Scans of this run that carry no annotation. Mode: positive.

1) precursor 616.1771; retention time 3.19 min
483.1258 36
497.1386 93
498.1528 299
499.1501 82
555.1673 30
557.1630 499
558.1657 172
559.1718 32
614.1832 88
616.1780 999

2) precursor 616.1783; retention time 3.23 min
483.1285 14
497.1454 52
498.1504 216
499.1557 65
555.1740 17
557.1656 284
558.1703 123
559.1606 18
614.1776 84
616.1776 999

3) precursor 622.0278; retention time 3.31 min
242.8563 73
252.9892 81
333.9507 108
391.9856 119
500.1673 92
526.7427 90
559.8589 73
560.1805 95
619.1868 161
622.0304 999

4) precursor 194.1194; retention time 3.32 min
111.9462 73
133.0640 184
135.0437 103
150.0859 92
165.0088 119
171.0705 92
171.9545 122
183.0025 69
187.9665 69
194.1186 999

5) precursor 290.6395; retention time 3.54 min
91.0567 757
125.0004 757
155.1068 545
184.0712 999
216.9797 575
225.9744 454
228.9646 469
229.0886 620
258.0434 711
270.0013 454

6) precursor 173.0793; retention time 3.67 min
130.9035 83
130.9292 83
131.9292 173
132.0050 83
133.9366 90
149.9429 120
150.0156 424
151.9402 75
155.9740 124
173.0795 999

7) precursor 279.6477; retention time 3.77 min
86.0969 569
125.0009 430
140.0154 310
154.9970 310
184.0700 669
228.9481 320
236.0515 450
240.0992 999
246.2384 310
276.0007 330

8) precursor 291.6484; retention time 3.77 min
104.1113 210
125.0002 218
144.9810 117
151.0189 133
184.0729 999
190.9669 344
213.0486 150
216.9870 162
240.1036 364
271.1166 235

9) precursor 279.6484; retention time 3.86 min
86.0953 170
104.1046 159
136.9302 242
149.0129 166
154.9441 231
158.0396 159
184.0752 999
224.1029 152
228.9763 266
240.0981 235

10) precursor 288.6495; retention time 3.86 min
104.1092 178
125.0003 245
143.0027 168
184.0753 999
189.0104 139
240.1030 464
256.0078 139
258.1122 206
259.0136 147
287.1342 539

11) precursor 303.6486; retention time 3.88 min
104.1069 700
115.0490 152
125.0008 213
136.9311 221
139.0294 168
154.9395 229
184.0735 999
197.0247 152
228.9822 155
240.1004 376

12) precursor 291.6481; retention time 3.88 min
104.1070 496
112.9922 194
118.9202 166
136.9321 449
144.9973 180
172.9515 299
180.9592 285
184.0742 999
216.9781 313
240.0995 265

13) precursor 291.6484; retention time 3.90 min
86.0937 255
104.1084 999
136.9332 390
149.0129 276
154.9422 312
167.0421 297
180.9582 473
184.0745 968
240.0990 765
290.1307 323

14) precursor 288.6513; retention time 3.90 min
97.1059 136
104.1100 132
131.0059 136
139.0312 132
184.0742 999
191.1685 140
240.0997 599
256.1347 125
258.0358 129
274.0173 235

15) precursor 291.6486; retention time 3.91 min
83.0514 236
104.1057 578
131.0021 251
169.0411 196
184.0761 999
240.0988 487
249.0921 171
262.1115 161
274.9629 196
283.1501 356

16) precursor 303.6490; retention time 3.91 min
104.1060 450
154.9435 300
184.0734 999
190.9628 287
198.9665 366
226.2581 307
240.0953 274
254.2049 281
280.3139 242
294.1320 281

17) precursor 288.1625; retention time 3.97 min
86.0983 288
124.9990 229
136.9344 199
181.9685 278
184.0716 696
198.9668 293
240.1016 879
268.1248 204
277.1538 999
281.1977 189

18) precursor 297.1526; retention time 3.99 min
85.1002 128
125.0006 163
133.9743 111
184.0764 239
237.9862 111
240.1018 999
241.1066 116
255.9961 140
259.0155 135
269.0061 154

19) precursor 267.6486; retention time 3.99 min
86.0950 180
104.1032 230
125.0007 205
136.9277 220
184.0712 834
198.9680 160
220.9039 375
240.1029 999
241.1010 195
261.9367 175

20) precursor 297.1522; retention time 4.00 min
128.9740 97
158.0238 108
184.0689 128
196.9326 128
237.9996 97
240.0978 999
241.1041 143
269.0052 117
271.9800 97
284.0280 134

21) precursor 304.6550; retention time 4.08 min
91.0493 343
104.1113 343
112.9908 343
136.9298 575
139.0428 464
161.1415 454
162.8876 343
184.0767 999
209.0553 333
258.1696 323

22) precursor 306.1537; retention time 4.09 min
81.0596 242
184.0748 999
199.9304 265
222.0802 250
240.9827 286
258.0039 375
267.8449 272
269.9584 242
277.1551 713
281.0639 272

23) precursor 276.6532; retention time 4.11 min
86.0937 471
104.1088 942
178.0741 442
184.0751 999
192.9198 814
195.0422 414
243.9620 514
252.9376 528
255.9977 685
274.0344 571

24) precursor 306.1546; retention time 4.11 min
104.1086 423
136.9317 643
176.9852 682
180.9627 442
184.0752 999
192.9546 442
240.0976 461
277.1619 730
286.1611 768
297.1735 624

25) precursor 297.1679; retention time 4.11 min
104.1087 999
109.1050 546
165.0244 546
184.0741 739
199.9357 798
239.2433 932
240.0971 529
256.0266 722
274.0346 579
293.1459 579

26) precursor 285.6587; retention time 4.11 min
83.0831 373
85.1019 560
136.9329 560
158.0416 724
180.9609 428
184.0745 999
226.2209 439
261.8919 395
276.9245 461
277.1529 549

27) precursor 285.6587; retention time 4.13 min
104.1093 624
112.9925 361
118.9226 467
131.0032 592
162.9474 263
167.0446 526
184.0728 999
226.2221 355
258.0443 434
277.1524 802

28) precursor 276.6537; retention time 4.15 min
162.9438 226
183.0149 177
184.0756 999
206.9357 201
214.9400 185
226.0854 177
228.9800 258
256.0375 185
268.8805 201
271.2898 427

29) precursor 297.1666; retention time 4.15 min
184.0732 503
224.0012 432
239.2384 654
240.1006 725
256.0024 999
258.0067 315
274.0178 285
274.0324 315
277.1536 293
293.1427 312

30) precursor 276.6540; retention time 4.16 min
81.0696 500
83.0899 803
85.1023 482
86.0978 820
174.9027 482
184.0694 856
199.9403 500
210.9687 553
250.1095 624
268.1356 999

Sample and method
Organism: Mus musculus
MS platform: Bruker impact HD (Q-TOF)
Preparation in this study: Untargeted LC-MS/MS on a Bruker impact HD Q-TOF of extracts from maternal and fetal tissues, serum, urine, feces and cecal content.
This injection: material: serum; time: embryonic day 17.5
Study: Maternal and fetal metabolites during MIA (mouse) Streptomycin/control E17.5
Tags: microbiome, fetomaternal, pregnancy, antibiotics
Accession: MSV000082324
